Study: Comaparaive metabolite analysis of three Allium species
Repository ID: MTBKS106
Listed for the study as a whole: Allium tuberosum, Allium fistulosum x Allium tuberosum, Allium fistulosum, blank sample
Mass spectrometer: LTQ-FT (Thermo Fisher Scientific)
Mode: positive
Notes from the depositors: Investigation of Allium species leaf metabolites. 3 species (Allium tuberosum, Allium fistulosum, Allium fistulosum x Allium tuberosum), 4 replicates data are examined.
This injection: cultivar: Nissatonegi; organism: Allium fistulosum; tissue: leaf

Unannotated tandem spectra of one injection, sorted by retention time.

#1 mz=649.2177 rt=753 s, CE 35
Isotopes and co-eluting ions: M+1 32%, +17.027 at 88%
data <- data.frame(mz = c(364.706, 466.820, 518.451, 630.329, 359.246, 499.497, 424.149, 314.809, 604.475, 634.343),
  intensity = c(100, 87, 87, 66, 62, 61, 60, 58, 54, 54))

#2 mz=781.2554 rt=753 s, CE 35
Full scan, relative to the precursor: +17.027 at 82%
data <- data.frame(mz = c(325.023, 364.786, 763.264, 627.967, 458.265, 456.734, 308.077, 698.488, 327.001, 420.854),
  intensity = c(100, 73, 55, 52, 34, 31, 29, 24, 22, 21))

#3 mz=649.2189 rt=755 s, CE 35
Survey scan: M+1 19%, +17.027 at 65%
data <- data.frame(mz = c(631.111, 342.957, 428.177, 605.582, 397.001, 430.378, 325.816, 516.703, 557.135, 624.878),
  intensity = c(100, 60, 55, 49, 42, 42, 40, 31, 31, 30))

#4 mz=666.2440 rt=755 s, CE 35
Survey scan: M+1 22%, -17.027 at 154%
data <- data.frame(mz = c(648.594, 650.350, 428.847, 651.008, 515.989, 631.198, 458.886, 652.269, 518.151, 535.228),
  intensity = c(100, 44, 42, 40, 40, 30, 29, 25, 24, 20))

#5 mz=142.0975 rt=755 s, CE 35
data <- data.frame(mz = c(98.018, 132.971, 114.044),
  intensity = c(100, 9, 8))

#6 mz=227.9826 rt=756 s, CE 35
data <- data.frame(mz = c(186.932, 205.030, 210.081, 177.058, 181.987, 184.152, 166.090, 219.079, 180.164, 209.230),
  intensity = c(100, 13, 12, 10, 8, 5, 3, 3, 3, 3))

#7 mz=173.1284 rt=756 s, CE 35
data <- data.frame(mz = c(132.018, 155.088, 131.086, 127.008, 143.011, 99.121, 156.123, 129.018, 160.837, 153.079),
  intensity = c(100, 31, 26, 16, 11, 9, 9, 6, 5, 4))

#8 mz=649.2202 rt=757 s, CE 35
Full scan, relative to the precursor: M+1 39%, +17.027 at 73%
data <- data.frame(mz = c(497.671, 500.942, 565.918, 550.917, 517.450, 534.096, 514.962, 518.130, 502.056, 544.481),
  intensity = c(100, 79, 76, 73, 70, 57, 50, 49, 44, 41))

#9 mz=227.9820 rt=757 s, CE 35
data <- data.frame(mz = c(186.927, 204.967, 182.021, 210.102, 176.957, 184.075, 166.008, 180.153, 183.155, 207.069),
  intensity = c(100, 12, 7, 7, 7, 3, 3, 3, 2, 2))

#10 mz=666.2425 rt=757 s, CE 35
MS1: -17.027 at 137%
data <- data.frame(mz = c(648.974, 652.203, 558.987, 558.213, 629.872, 354.063, 544.813, 651.059, 647.281, 516.789),
  intensity = c(100, 36, 31, 31, 22, 20, 17, 16, 12, 12))

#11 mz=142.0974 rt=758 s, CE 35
data <- data.frame(mz = c(98.033, 114.016, 132.959),
  intensity = c(100, 8, 4))

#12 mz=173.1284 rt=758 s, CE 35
data <- data.frame(mz = c(132.035, 155.033, 143.065, 127.032, 145.112, 163.901, 117.128, 156.129, 59.077, 149.997),
  intensity = c(100, 32, 15, 14, 10, 8, 6, 5, 5, 4))

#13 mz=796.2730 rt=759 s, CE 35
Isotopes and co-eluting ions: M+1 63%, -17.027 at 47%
data <- data.frame(mz = c(760.602, 749.878, 777.519, 364.429, 496.369, 642.774, 514.668, 751.742, 420.177, 759.057),
  intensity = c(100, 81, 75, 49, 42, 39, 33, 30, 28, 28))

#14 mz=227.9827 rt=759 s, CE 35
data <- data.frame(mz = c(187.030, 204.976, 182.086, 210.111, 166.135, 184.039, 177.076, 180.068, 211.251, 199.954),
  intensity = c(100, 8, 7, 6, 5, 5, 4, 3, 2, 2))

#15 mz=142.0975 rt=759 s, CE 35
data <- data.frame(mz = c(98.007, 113.969, 132.933),
  intensity = c(100, 7, 2))

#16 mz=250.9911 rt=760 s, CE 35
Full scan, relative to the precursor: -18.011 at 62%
data <- data.frame(mz = c(234.925, 233.108, 243.086, 210.067, 209.013, 180.189, 222.959, 174.097, 207.050, 173.059),
  intensity = c(100, 35, 13, 10, 10, 9, 9, 8, 7, 6))

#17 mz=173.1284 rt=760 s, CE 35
data <- data.frame(mz = c(132.022, 155.044, 131.045, 99.023, 127.119, 142.928, 145.032, 161.212, 117.118, 115.121),
  intensity = c(100, 21, 19, 15, 15, 14, 13, 8, 7, 5))

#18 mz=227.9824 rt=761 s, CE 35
data <- data.frame(mz = c(186.918, 205.063, 182.058, 210.074, 180.109, 207.156, 183.999, 177.002, 200.117, 169.172),
  intensity = c(100, 10, 9, 8, 5, 5, 4, 3, 3, 3))

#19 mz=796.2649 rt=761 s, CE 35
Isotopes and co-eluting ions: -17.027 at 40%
data <- data.frame(mz = c(653.809, 646.583, 760.573, 453.769, 737.498, 438.675, 645.433, 610.382, 759.895, 777.276),
  intensity = c(100, 55, 53, 51, 37, 35, 33, 28, 27, 24))

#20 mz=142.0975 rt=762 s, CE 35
data <- data.frame(mz = c(98.017, 114.050, 132.978),
  intensity = c(100, 7, 2))

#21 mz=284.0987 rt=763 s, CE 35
data <- data.frame(mz = c(152.077),
  intensity = c(100))

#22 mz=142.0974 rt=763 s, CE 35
data <- data.frame(mz = c(97.997, 114.001, 132.931),
  intensity = c(100, 9, 3))

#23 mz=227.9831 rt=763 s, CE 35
data <- data.frame(mz = c(187.072, 182.034, 210.144, 180.085, 204.920, 166.114, 184.066, 218.839, 211.047, 177.020),
  intensity = c(100, 12, 11, 9, 8, 5, 5, 5, 3, 2))

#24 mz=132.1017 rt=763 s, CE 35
data <- data.frame(mz = c(86.110),
  intensity = c(100))

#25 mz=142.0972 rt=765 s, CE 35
data <- data.frame(mz = c(98.068, 113.971, 132.997),
  intensity = c(100, 7, 2))

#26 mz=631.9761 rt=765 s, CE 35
data <- data.frame(mz = c(500.076, 501.364, 516.002, 517.942, 549.401, 595.542, 498.990, 614.452, 586.096, 517.323),
  intensity = c(100, 36, 32, 30, 26, 24, 22, 20, 19, 19))

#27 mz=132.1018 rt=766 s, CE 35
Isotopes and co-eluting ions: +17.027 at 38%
data <- data.frame(mz = c(86.102),
  intensity = c(100))

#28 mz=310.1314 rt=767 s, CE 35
data <- data.frame(mz = c(281.996, 246.065, 267.951, 244.131, 179.049, 204.090, 202.052, 247.108, 291.936, 208.206),
  intensity = c(100, 55, 27, 25, 23, 16, 8, 7, 7, 6))

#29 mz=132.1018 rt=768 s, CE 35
data <- data.frame(mz = c(86.086),
  intensity = c(100))

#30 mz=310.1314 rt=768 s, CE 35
data <- data.frame(mz = c(282.057, 132.155, 179.112, 246.061, 267.897, 244.015, 203.980, 247.157, 202.086, 176.987),
  intensity = c(100, 68, 57, 40, 26, 24, 14, 9, 8, 6))

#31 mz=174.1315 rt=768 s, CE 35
data <- data.frame(mz = c(146.096, 128.172, 156.121, 132.079, 133.102, 165.042, 114.099, 129.163, 145.044, 147.014),
  intensity = c(100, 100, 74, 48, 31, 30, 23, 20, 19, 13))

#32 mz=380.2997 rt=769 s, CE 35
data <- data.frame(mz = c(311.943, 249.093),
  intensity = c(100, 24))

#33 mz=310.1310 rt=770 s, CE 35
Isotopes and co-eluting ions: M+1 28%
data <- data.frame(mz = c(179.006, 282.016, 246.147, 267.941, 244.176, 204.026, 202.024, 247.119),
  intensity = c(100, 28, 11, 8, 6, 4, 3, 2))

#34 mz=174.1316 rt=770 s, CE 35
data <- data.frame(mz = c(153.093, 156.049, 146.039, 131.000, 132.075, 145.070, 114.156, 132.959, 147.028, 116.119),
  intensity = c(100, 69, 62, 35, 34, 31, 27, 26, 15, 15))

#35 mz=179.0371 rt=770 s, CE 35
data <- data.frame(mz = c(91.021, 161.082, 133.046, 89.026, 99.038, 115.096),
  intensity = c(100, 29, 16, 9, 8, 3))

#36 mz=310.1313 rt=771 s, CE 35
data <- data.frame(mz = c(132.127, 178.993, 282.064, 246.139, 267.946, 204.075, 244.113),
  intensity = c(100, 85, 23, 7, 6, 3, 3))

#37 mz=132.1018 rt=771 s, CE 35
data <- data.frame(mz = c(86.115),
  intensity = c(100))

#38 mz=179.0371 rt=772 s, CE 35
data <- data.frame(mz = c(91.014, 161.020, 133.000, 99.117, 115.065, 143.087),
  intensity = c(100, 30, 18, 7, 3, 2))

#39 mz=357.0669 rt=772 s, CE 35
data <- data.frame(mz = c(179.062, 268.995, 338.949, 341.095, 268.003, 266.993, 242.290, 287.040, 348.170, 312.035),
  intensity = c(100, 47, 26, 25, 16, 15, 14, 9, 5, 4))

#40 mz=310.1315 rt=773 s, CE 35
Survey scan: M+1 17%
data <- data.frame(mz = c(282.005, 179.068, 246.099, 267.969, 244.157, 204.045, 202.027, 209.097, 247.109, 177.039),
  intensity = c(100, 88, 58, 34, 32, 27, 9, 8, 8, 7))

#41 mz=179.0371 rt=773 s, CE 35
data <- data.frame(mz = c(91.043, 161.102, 133.033, 73.043, 99.120, 115.087, 143.108),
  intensity = c(100, 28, 15, 12, 8, 3, 2))

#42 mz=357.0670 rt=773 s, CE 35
data <- data.frame(mz = c(179.036, 269.055, 268.022, 339.107, 266.978, 341.031, 242.221, 338.290, 311.233, 312.053),
  intensity = c(100, 14, 9, 7, 6, 5, 4, 4, 3, 2))

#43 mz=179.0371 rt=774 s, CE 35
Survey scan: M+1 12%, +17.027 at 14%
data <- data.frame(mz = c(91.017, 161.059, 133.000, 89.121, 99.052, 115.055),
  intensity = c(100, 32, 16, 9, 8, 3))

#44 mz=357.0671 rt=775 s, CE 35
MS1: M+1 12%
data <- data.frame(mz = c(179.032, 268.953, 268.060, 267.145, 242.130, 339.048, 194.149, 312.072, 341.092, 338.419),
  intensity = c(100, 13, 9, 6, 6, 5, 5, 5, 4, 3))

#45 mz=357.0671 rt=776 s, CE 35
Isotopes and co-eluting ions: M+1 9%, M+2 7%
data <- data.frame(mz = c(179.130, 269.036, 268.039, 339.124, 267.014, 242.299, 340.973, 194.119, 312.094, 287.003),
  intensity = c(100, 11, 10, 8, 6, 5, 4, 3, 3, 3))

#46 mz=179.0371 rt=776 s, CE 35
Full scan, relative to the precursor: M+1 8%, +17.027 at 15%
data <- data.frame(mz = c(91.049, 160.976, 133.078, 73.066, 89.034, 99.098, 115.102),
  intensity = c(100, 32, 17, 15, 8, 8, 3))

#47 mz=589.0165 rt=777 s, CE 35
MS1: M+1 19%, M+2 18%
data <- data.frame(mz = c(410.966, 320.991),
  intensity = c(100, 3))

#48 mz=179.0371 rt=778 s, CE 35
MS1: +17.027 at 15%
data <- data.frame(mz = c(161.059, 133.100, 73.056, 99.023, 115.102, 143.012),
  intensity = c(100, 51, 50, 29, 9, 6))

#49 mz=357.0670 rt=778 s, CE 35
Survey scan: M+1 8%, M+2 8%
data <- data.frame(mz = c(179.042, 269.054, 268.034, 341.121, 339.191, 266.929, 311.955, 242.201, 194.152, 338.354),
  intensity = c(100, 11, 10, 8, 6, 5, 5, 5, 4, 3))

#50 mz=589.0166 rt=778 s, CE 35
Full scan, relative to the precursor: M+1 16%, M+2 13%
data <- data.frame(mz = c(411.064, 410.189, 320.889, 303.981),
  intensity = c(100, 12, 4, 2))

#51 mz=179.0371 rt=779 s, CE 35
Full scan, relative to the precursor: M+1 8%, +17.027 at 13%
data <- data.frame(mz = c(91.066, 161.070, 133.027, 73.039, 99.121, 89.113, 115.029),
  intensity = c(100, 28, 14, 14, 8, 7, 2))

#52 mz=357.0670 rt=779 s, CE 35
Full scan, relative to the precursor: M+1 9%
data <- data.frame(mz = c(179.079, 269.055, 268.131, 339.242, 267.094, 242.157, 341.026, 312.109, 129.160, 194.180),
  intensity = c(100, 18, 15, 15, 11, 10, 10, 7, 6, 6))

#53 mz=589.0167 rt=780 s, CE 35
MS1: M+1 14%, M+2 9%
data <- data.frame(mz = c(410.968, 410.051, 321.021, 572.984, 558.178),
  intensity = c(100, 18, 6, 2, 2))

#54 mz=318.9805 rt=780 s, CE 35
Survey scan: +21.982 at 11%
data <- data.frame(mz = c(274.001, 231.832, 302.193, 279.015, 273.144, 276.032, 301.273, 248.031, 296.733, 229.972),
  intensity = c(100, 48, 48, 40, 29, 17, 16, 14, 13, 10))

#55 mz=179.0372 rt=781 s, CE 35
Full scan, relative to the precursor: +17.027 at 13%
data <- data.frame(mz = c(91.019, 161.056, 133.096, 89.097, 99.115, 115.149),
  intensity = c(100, 32, 17, 9, 8, 3))

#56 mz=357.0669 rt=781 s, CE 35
data <- data.frame(mz = c(179.062, 339.040, 269.012, 268.278, 341.035, 194.108, 242.213, 311.178, 266.913, 287.030),
  intensity = c(100, 30, 21, 20, 17, 11, 8, 8, 8, 6))

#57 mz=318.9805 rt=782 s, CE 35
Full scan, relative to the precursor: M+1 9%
data <- data.frame(mz = c(273.958, 273.338, 302.061, 278.998, 231.969, 247.914, 230.085, 304.956, 301.192, 274.712),
  intensity = c(100, 85, 78, 61, 51, 22, 18, 16, 14, 12))

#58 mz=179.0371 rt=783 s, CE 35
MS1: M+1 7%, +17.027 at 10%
data <- data.frame(mz = c(91.039, 160.991, 133.045, 73.022, 89.044, 99.130, 115.059, 143.110),
  intensity = c(100, 28, 16, 14, 10, 7, 3, 2))

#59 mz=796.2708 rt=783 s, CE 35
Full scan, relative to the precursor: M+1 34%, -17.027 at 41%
data <- data.frame(mz = c(628.193, 760.004, 438.667, 698.002, 699.055, 760.960, 586.329, 677.410, 343.224, 570.285),
  intensity = c(100, 99, 68, 47, 38, 37, 34, 32, 30, 26))

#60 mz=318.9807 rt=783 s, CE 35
data <- data.frame(mz = c(302.197, 274.033, 278.846, 273.211, 231.923, 301.174, 305.077, 203.227, 230.071, 311.281),
  intensity = c(100, 99, 87, 47, 28, 27, 15, 13, 12, 11))

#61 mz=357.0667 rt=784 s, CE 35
data <- data.frame(mz = c(339.166, 179.063, 268.949, 340.965, 312.086, 242.267, 311.111, 194.170, 266.997, 268.042),
  intensity = c(100, 91, 43, 38, 27, 24, 17, 16, 14, 12))

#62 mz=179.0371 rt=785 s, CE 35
data <- data.frame(mz = c(91.049, 160.965, 133.114, 73.100, 89.060, 99.138, 115.101, 143.107),
  intensity = c(100, 29, 16, 15, 6, 6, 3, 2))

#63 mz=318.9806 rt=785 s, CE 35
data <- data.frame(mz = c(302.155, 274.068, 279.039, 273.176, 248.006, 232.111, 296.911, 203.031, 215.156, 230.185),
  intensity = c(100, 69, 61, 52, 24, 24, 20, 19, 13, 12))

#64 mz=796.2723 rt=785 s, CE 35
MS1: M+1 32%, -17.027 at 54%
data <- data.frame(mz = c(760.221, 586.934, 496.687, 708.730, 724.253, 750.558, 265.228, 438.316, 637.686, 763.626),
  intensity = c(100, 58, 47, 36, 33, 32, 27, 26, 23, 17))

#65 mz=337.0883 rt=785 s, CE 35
data <- data.frame(mz = c(246.978, 157.003, 319.003, 129.078, 229.016),
  intensity = c(100, 38, 6, 5, 4))

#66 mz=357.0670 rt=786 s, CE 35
data <- data.frame(mz = c(339.033, 179.031, 269.051, 341.131, 347.893, 194.202, 311.203, 268.225, 267.118, 312.103),
  intensity = c(100, 50, 31, 24, 17, 15, 14, 13, 12, 11))

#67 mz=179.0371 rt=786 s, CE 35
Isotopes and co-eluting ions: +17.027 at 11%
data <- data.frame(mz = c(91.033, 161.014, 133.046, 73.085, 99.078, 89.038, 115.112),
  intensity = c(100, 26, 14, 12, 8, 7, 3))

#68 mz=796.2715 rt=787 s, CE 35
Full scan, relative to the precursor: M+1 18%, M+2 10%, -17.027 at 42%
data <- data.frame(mz = c(584.350, 498.349, 629.767, 748.654, 700.378, 467.802, 742.918, 767.535, 619.988, 680.332),
  intensity = c(100, 61, 56, 52, 51, 51, 42, 40, 40, 38))

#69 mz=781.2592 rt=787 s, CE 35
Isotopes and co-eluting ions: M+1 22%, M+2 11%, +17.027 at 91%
data <- data.frame(mz = c(698.389, 392.399, 651.591, 649.167, 550.153, 648.086, 612.895, 569.297, 662.291, 552.328),
  intensity = c(100, 70, 61, 56, 56, 55, 50, 46, 31, 30))

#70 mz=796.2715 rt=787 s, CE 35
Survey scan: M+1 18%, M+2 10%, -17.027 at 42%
data <- data.frame(mz = c(364.871, 617.820, 760.895, 545.195, 742.695, 572.326, 628.729, 618.719, 759.623, 553.764),
  intensity = c(100, 99, 94, 75, 71, 53, 51, 49, 39, 37))

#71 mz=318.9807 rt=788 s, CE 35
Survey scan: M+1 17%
data <- data.frame(mz = c(273.940, 302.072, 278.996, 301.099, 273.071, 232.002, 275.031, 214.981, 296.982, 291.720),
  intensity = c(100, 95, 85, 37, 32, 21, 19, 17, 15, 14))

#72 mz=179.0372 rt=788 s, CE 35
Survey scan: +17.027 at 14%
data <- data.frame(mz = c(91.060, 160.990, 133.115, 73.106, 89.095, 99.073, 115.042, 143.084),
  intensity = c(100, 32, 16, 15, 8, 7, 2, 2))

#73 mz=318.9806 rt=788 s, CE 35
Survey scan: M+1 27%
data <- data.frame(mz = c(278.909, 302.191, 274.094, 273.266, 231.893, 215.221, 231.028, 230.150, 304.990, 291.842),
  intensity = c(100, 96, 88, 76, 41, 23, 17, 17, 16, 14))

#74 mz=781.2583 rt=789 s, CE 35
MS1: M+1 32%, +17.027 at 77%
data <- data.frame(mz = c(587.855, 697.341, 700.162, 602.308, 658.615, 576.811, 734.843, 492.879, 538.350, 516.375),
  intensity = c(100, 72, 70, 69, 44, 41, 40, 39, 36, 32))

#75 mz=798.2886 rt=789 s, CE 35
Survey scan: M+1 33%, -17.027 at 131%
data <- data.frame(mz = c(723.316, 620.052, 699.595, 664.084, 666.962, 647.461, 575.611, 609.291, 496.920, 574.511),
  intensity = c(100, 81, 67, 52, 40, 29, 22, 21, 17, 17))

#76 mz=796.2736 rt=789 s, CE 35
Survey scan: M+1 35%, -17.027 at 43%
data <- data.frame(mz = c(759.898, 729.447, 617.779, 743.440, 554.744, 539.664, 722.964, 736.464, 575.077, 496.711),
  intensity = c(100, 49, 48, 40, 38, 34, 32, 31, 31, 27))

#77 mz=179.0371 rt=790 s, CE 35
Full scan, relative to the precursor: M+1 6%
data <- data.frame(mz = c(91.061, 161.008, 133.021, 99.062, 89.125, 115.108),
  intensity = c(100, 29, 16, 8, 8, 4))

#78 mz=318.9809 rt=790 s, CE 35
data <- data.frame(mz = c(273.985, 302.229, 278.978, 232.051, 273.119, 248.014, 301.105, 215.068, 296.909, 229.883),
  intensity = c(100, 90, 50, 43, 38, 26, 19, 14, 12, 11))

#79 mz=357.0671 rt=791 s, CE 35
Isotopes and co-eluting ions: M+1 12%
data <- data.frame(mz = c(179.043, 339.034, 269.039, 267.950, 312.167, 341.108, 194.153, 266.873, 286.110, 348.024),
  intensity = c(100, 23, 19, 14, 11, 9, 7, 5, 4, 3))

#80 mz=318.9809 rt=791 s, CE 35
data <- data.frame(mz = c(273.056, 301.195, 230.779, 185.178, 272.010, 148.118, 218.971, 283.302, 274.812, 310.675),
  intensity = c(100, 55, 21, 20, 19, 11, 11, 9, 9, 8))

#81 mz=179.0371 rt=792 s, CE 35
data <- data.frame(mz = c(91.054, 161.006, 73.088, 133.079, 89.097, 99.112, 115.098, 143.140),
  intensity = c(100, 30, 16, 14, 8, 8, 3, 3))

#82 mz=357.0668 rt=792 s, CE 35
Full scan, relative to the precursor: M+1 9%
data <- data.frame(mz = c(179.114, 269.077, 268.013, 339.185, 267.019, 194.099, 341.016, 311.853, 242.006, 285.832),
  intensity = c(100, 11, 11, 9, 9, 8, 5, 5, 2, 2))

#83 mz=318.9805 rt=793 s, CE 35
data <- data.frame(mz = c(273.957, 302.216, 278.977, 231.932, 247.978, 215.169, 296.875, 276.014, 314.046, 301.186),
  intensity = c(100, 82, 51, 42, 18, 15, 14, 13, 8, 8))

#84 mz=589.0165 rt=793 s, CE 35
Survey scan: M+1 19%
data <- data.frame(mz = c(410.918, 321.028),
  intensity = c(100, 4))

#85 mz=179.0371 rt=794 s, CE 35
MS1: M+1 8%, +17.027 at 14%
data <- data.frame(mz = c(91.072, 161.082, 132.981, 115.123),
  intensity = c(100, 32, 15, 2))

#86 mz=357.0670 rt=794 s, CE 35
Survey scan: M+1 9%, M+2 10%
data <- data.frame(mz = c(179.077, 339.035, 268.080, 269.083, 194.023, 312.062, 341.130, 267.029, 338.091, 242.084),
  intensity = c(100, 11, 10, 9, 8, 4, 4, 3, 3, 2))

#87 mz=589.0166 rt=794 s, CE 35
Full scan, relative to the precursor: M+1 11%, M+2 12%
data <- data.frame(mz = c(410.879, 321.009),
  intensity = c(100, 4))

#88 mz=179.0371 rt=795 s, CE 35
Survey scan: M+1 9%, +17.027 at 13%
data <- data.frame(mz = c(91.017, 160.995, 132.996, 99.092, 89.020, 115.136, 143.071),
  intensity = c(100, 28, 14, 9, 7, 2, 2))

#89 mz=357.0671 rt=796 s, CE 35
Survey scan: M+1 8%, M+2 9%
data <- data.frame(mz = c(179.054, 339.003, 269.049, 268.045, 194.162, 267.070, 341.123, 242.293, 312.050, 286.036),
  intensity = c(100, 14, 13, 13, 10, 9, 8, 5, 5, 3))

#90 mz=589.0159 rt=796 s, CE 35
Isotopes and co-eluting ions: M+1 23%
data <- data.frame(mz = c(411.040, 410.188, 321.099, 409.392, 571.169),
  intensity = c(100, 21, 5, 2, 2))

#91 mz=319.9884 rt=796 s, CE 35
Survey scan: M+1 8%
data <- data.frame(mz = c(302.154, 273.830, 279.096, 232.019, 215.169, 248.021, 296.956, 308.826, 230.005, 275.756),
  intensity = c(100, 83, 37, 31, 25, 16, 16, 10, 8, 8))

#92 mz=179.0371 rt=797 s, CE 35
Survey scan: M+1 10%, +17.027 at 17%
data <- data.frame(mz = c(91.030, 161.078, 133.141, 73.108, 89.052, 99.059, 115.070),
  intensity = c(100, 29, 16, 13, 8, 7, 3))

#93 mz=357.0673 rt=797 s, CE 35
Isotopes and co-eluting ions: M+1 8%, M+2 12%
data <- data.frame(mz = c(179.159, 339.028, 269.078, 242.143, 341.149, 194.153, 268.081, 311.954, 267.085, 129.116),
  intensity = c(100, 44, 42, 42, 31, 19, 18, 13, 13, 12))

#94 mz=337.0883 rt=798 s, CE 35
data <- data.frame(mz = c(246.971, 157.114, 129.099, 319.023, 229.099),
  intensity = c(100, 37, 7, 5, 3))

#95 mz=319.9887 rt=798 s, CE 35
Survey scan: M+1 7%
data <- data.frame(mz = c(273.957, 302.126, 279.004, 273.206, 231.951, 230.078, 215.114, 296.869, 275.752, 238.748),
  intensity = c(100, 98, 86, 37, 36, 22, 21, 20, 17, 15))

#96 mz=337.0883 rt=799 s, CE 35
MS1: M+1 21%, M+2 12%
data <- data.frame(mz = c(247.044, 157.077, 129.136, 318.922, 229.139),
  intensity = c(100, 39, 5, 4, 4))

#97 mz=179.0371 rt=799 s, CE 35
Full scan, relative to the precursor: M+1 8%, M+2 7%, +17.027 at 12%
data <- data.frame(mz = c(91.116, 161.051, 133.026, 73.079, 115.069),
  intensity = c(100, 31, 16, 16, 3))

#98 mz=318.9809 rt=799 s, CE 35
data <- data.frame(mz = c(302.152, 278.934, 273.134, 274.087, 276.169, 296.940, 247.924, 231.978, 215.048, 230.032),
  intensity = c(100, 98, 75, 62, 30, 22, 22, 20, 18, 12))

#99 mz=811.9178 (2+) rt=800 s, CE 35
data <- data.frame(mz = c(736.793, 680.256, 737.527, 681.036, 788.393, 666.388, 1165.553, 722.932, 789.090, 793.645),
  intensity = c(100, 51, 46, 20, 18, 17, 17, 14, 10, 10))

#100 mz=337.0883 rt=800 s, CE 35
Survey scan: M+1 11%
data <- data.frame(mz = c(246.967, 157.004, 129.128, 229.096, 319.183),
  intensity = c(100, 37, 6, 4, 3))
